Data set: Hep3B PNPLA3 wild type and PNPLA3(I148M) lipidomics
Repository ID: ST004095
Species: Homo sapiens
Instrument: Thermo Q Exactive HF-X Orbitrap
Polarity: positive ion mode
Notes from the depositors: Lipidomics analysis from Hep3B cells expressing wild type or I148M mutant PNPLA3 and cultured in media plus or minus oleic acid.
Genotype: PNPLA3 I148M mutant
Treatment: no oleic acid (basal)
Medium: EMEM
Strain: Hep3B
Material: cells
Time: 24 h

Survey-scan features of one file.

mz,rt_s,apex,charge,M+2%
1853.5535,1198,2.7e6,1,-
815.7825,1198,2.7e6,1,-
906.7620,1198,2.2e6,-,-
915.6363,1198,2.1e6,-,-
932.0474,1198,1.9e6,-,-
1765.5227,1198,1.8e6,1,-
1752.5085,1198,1.8e6,-,-
1833.4959,1198,1.4e6,-,-
384.3255,1198,1.4e6,-,-
644.4934,1198,1.3e6,-,-
989.8316,1198,1.3e6,-,-
452.3940,1198,1.1e6,-,-
1432.0254,1198,1.1e6,-,-
1827.5365,1199,5.7e6,1,101
813.6929,1199,3.9e6,1,-
563.5032,1199,3.8e6,1,-
914.6487,1199,2.5e6,-,-
230.6920,1199,1.7e6,-,-
864.7660,1199,1.5e6,-,-
829.6678,1199,1.2e6,-,-
230.6985,1199,1.0e6,-,-
1713.4911,1200,3.4e6,1,84
561.4872,1200,2.2e6,1,-
1687.4729,1200,2.2e6,1,-
556.4416,1200,1.2e6,-,-
855.6835,1200,1.2e6,1,-
230.9430,1200,1.2e6,-,-
524.4745,1200,7.6e5,-,-
952.7942,1200,6.2e6,1,-
1775.5064,1200,4.4e6,1,-
879.7412,1200,3.5e6,1,-
509.4559,1200,2.7e6,-,-
537.4875,1200,2.2e6,-,-
1751.5046,1200,1.7e6,-,-
719.6492,1200,1.3e6,-,-
538.4905,1200,1.3e6,-,-
1726.4933,1200,1.2e6,1,-
224.1882,1200,1.2e6,-,-
512.3008,1200,9.7e5,-,-
571.4605,1200,8.1e5,-,-
888.9709,1201,2.7e6,-,-
904.6706,1201,2.5e6,-,-
787.6783,1201,1.9e6,1,-
889.9619,1201,1.8e6,-,-
352.2455,1201,1.1e6,-,-
1028.8550,1202,2.1e6,1,-
1471.0380,1202,1.2e6,-,-
663.6390,1202,9.0e5,-,-
979.7713,1203,1.7e6,1,-
1451.0601,1203,1.6e6,-,-
1005.7863,1203,1.5e6,-,-
865.7259,1204,4.0e6,1,24
840.7126,1204,2.9e6,-,-
825.6938,1204,2.6e6,1,-
916.7959,1204,1.1e6,1,-
725.6083,1204,9.1e5,-,-
760.6735,1204,7.9e5,-,-
841.6689,1204,7.5e5,-,-
679.6339,1204,7.2e5,-,-
627.5338,1204,6.9e5,-,-
271.1513,1204,6.5e5,-,-
1476.0706,1205,2.7e6,1,-
971.7449,1205,2.4e6,1,-
891.7401,1205,1.6e6,1,-
881.6995,1205,1.1e6,1,-
915.7419,1205,1.1e6,-,-
587.5028,1205,9.5e5,-,-
730.6611,1205,8.6e5,-,-
548.4747,1205,7.1e5,-,-
231.0931,1205,5.7e5,-,-
942.8122,1205,5.2e5,-,-
955.7702,1206,6.8e6,1,22
885.7732,1206,5.1e6,-,-
953.7571,1206,2.5e6,-,-
1006.8441,1206,1.6e6,-,-
988.8315,1206,1.4e6,-,-
707.6061,1206,1.1e6,-,-
537.5351,1206,1.1e6,-,-
338.3414,1206,9.9e5,-,-
1768.5417,1206,9.3e5,-,-
747.6623,1206,9.2e5,-,-
504.0404,1206,9.1e5,-,-
234.0969,1206,8.8e5,-,-
681.4826,1206,6.2e5,-,-
945.7301,1207,6.6e6,1,30
980.8264,1207,5.3e6,1,26
369.3512,1207,4.0e6,1,-
758.6447,1207,2.2e6,-,-
907.7733,1207,1.9e6,-,-
998.8170,1207,1.4e6,1,-
992.8611,1207,8.6e5,-,-
726.6904,1207,7.8e5,-,-
546.2850,1207,6.9e5,-,-
966.8476,1207,1.6e6,-,-
1857.5846,1207,1.5e6,-,-
1837.5275,1207,9.6e5,-,-
285.2421,1207,7.1e5,-,-
743.6773,1207,6.3e5,-,-
919.7152,1208,6.4e6,1,27
482.4049,1208,1.7e6,-,-
1810.5109,1208,1.5e6,1,-
653.5490,1208,1.4e6,-,-
496.4203,1208,1.2e6,-,-
954.8118,1209,6.4e6,1,27
1805.5547,1209,4.8e6,1,87
1779.5376,1209,4.5e6,1,103
625.5185,1209,4.4e6,1,-
1831.5669,1209,2.7e6,1,101
940.8283,1209,2.3e6,1,-
651.5344,1209,1.6e6,-,-
1052.8640,1209,1.6e6,-,-
916.6328,1209,1.5e6,-,-
915.8119,1209,1.1e6,-,-
929.8033,1209,1.0e6,-,-
224.6981,1209,9.6e5,-,-
231.1959,1209,8.2e5,-,-
224.6922,1209,7.3e5,-,-
204.0977,1209,6.8e5,-,-
391.2835,1209,5.6e5,-,-
599.5026,1210,3.9e6,1,-
1753.5185,1210,3.4e6,1,-
881.7567,1210,2.9e6,1,-
890.9583,1210,2.1e6,-,-
893.6990,1210,2.0e6,-,-
906.7109,1210,1.9e6,-,-
908.7757,1210,1.7e6,-,-
652.5373,1210,1.7e6,-,-
246.1010,1210,1.1e6,-,-
1729.5213,1211,5.9e6,1,-
962.8161,1211,5.7e6,1,-
1737.5732,1211,3.5e6,-,-
895.7121,1211,1.8e6,-,-
658.5099,1211,1.6e6,-,-
885.8225,1212,5.9e6,1,-
1710.5563,1212,5.0e6,1,79
1703.5045,1212,4.9e6,1,-
302.7941,1212,1.2e6,-,-
569.5409,1213,3.5e6,-,-
212.1939,1213,1.5e6,-,-
214.4708,1214,4.2e6,-,-
1666.4945,1214,3.8e6,-,-
1639.4730,1214,3.1e6,-,-
1609.5119,1215,6.1e6,-,-
1658.4468,1215,4.7e6,1,-
879.7839,1215,4.2e6,-,-
815.8953,1215,3.7e6,-,-
841.5856,1215,2.6e6,-,-
856.0462,1215,2.6e6,-,-
816.8862,1215,2.3e6,-,-
831.7384,1215,2.1e6,-,-
857.0608,1215,1.7e6,-,-
302.7896,1215,1.7e6,-,-
842.5771,1215,1.4e6,-,-
205.9407,1215,1.3e6,-,-
212.4395,1215,1.1e6,-,-
843.6838,1216,5.2e6,1,-
1632.4246,1216,3.9e6,1,-
205.6900,1216,1.7e6,-,-
700.6060,1216,1.7e6,-,-
212.1885,1216,1.7e6,-,-
853.7695,1216,1.6e6,-,-
205.9356,1216,1.4e6,-,-
1606.4138,1217,4.0e6,1,-
817.6680,1218,2.2e6,-,-
495.4404,1218,2.2e6,-,-
658.5956,1218,1.8e6,-,-
1757.5515,1219,4.0e6,-,-
882.3981,1219,2.7e6,-,-
867.2707,1219,2.7e6,-,-
1808.5680,1219,1.6e6,-,-
1710.4751,1219,1.6e6,1,-
883.4121,1219,1.5e6,-,-
868.2629,1219,1.5e6,-,-
968.8827,1219,1.4e6,-,-
218.6922,1219,1.2e6,-,-
218.6981,1219,1.2e6,-,-
313.2732,1219,1.1e6,-,-
895.7148,1220,5.5e6,1,-
930.8116,1220,4.8e6,1,32
1684.4623,1220,3.2e6,1,75
1736.4896,1220,1.7e6,1,-
988.8336,1220,8.4e5,-,-
929.7576,1221,3.2e6,1,-
684.6112,1221,2.5e6,-,-
683.6565,1221,2.2e6,-,-
669.6245,1221,1.0e6,-,-
869.6987,1222,5.8e6,1,26
1451.0645,1222,1.6e6,1,-
717.6139,1222,1.0e6,-,-
217.1045,1222,9.5e5,-,-
701.5827,1222,9.0e5,-,-
1667.5066,1223,1.5e6,1,-
943.7708,1223,1.5e6,-,-
725.6878,1223,1.4e6,1,-
1026.8476,1223,6.3e6,1,-
903.7446,1223,2.5e6,1,-
956.8256,1224,5.4e6,1,-
921.7295,1224,5.0e6,1,26
1758.5552,1224,4.2e6,1,38
627.5339,1224,4.1e6,1,-
